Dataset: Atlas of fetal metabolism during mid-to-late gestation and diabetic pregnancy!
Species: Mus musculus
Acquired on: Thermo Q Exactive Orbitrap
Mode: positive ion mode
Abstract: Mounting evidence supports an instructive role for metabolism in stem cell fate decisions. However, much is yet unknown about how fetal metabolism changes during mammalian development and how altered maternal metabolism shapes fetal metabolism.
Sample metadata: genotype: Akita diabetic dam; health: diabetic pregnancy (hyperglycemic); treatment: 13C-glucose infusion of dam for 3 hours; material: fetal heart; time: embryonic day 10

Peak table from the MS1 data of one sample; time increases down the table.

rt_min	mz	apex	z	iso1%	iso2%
26.64	380.3367	3.9e3	-	-	-
26.70	104.0826	4.3e3	-	-	-
26.75	241.2162	3.9e3	-	-	-
26.81	91.0548	4.5e3	-	-	-
26.81	170.0813	4.3e3	-	-	-
26.81	306.2998	4.1e3	-	-	-
26.87	171.1204	7.1e3	-	-	-
26.87	302.1382	3.9e3	-	-	-
26.87	260.1490	3.7e3	-	-	-
26.93	212.1371	1.1e4	-	-	-
26.93	299.1599	4.0e3	-	-	-
26.93	245.2109	3.5e3	-	-	-
26.99	570.4567	3.6e3	-	-	-
27.04	149.0598	4.6e3	-	-	-
27.04	309.1805	4.3e3	-	-	-
27.10	154.9902	2.8e4	-	-	-
27.10	212.1164	9.9e3	-	-	-
27.10	212.0741	7.4e3	-	-	-
27.10	225.1846	3.6e3	-	-	-
27.22	216.2322	9.6e3	-	-	-
27.28	230.2111	4.4e3	-	-	-
27.28	139.0754	4.3e3	-	-	-
27.28	154.1226	3.4e3	-	-	-
27.34	196.1259	4.0e3	-	-	-
27.39	250.1048	4.3e3	-	-	-
27.39	201.1485	3.7e3	-	-	-
27.39	645.1263	3.5e3	-	-	-
27.45	139.0866	4.2e3	-	-	-
27.50	161.1172	4.1e3	-	-	-
27.50	376.3416	3.9e3	-	-	-
27.56	194.1540	5.0e3	-	-	-
27.62	388.3417	3.7e3	-	-	-
27.68	212.1767	3.7e4	-	-	-
27.68	104.0992	4.8e3	-	-	-
27.68	118.1205	4.6e3	-	-	-
27.68	131.1625	4.3e3	-	-	-
27.68	536.1649	4.2e3	-	-	-
27.68	161.0961	4.0e3	-	-	-
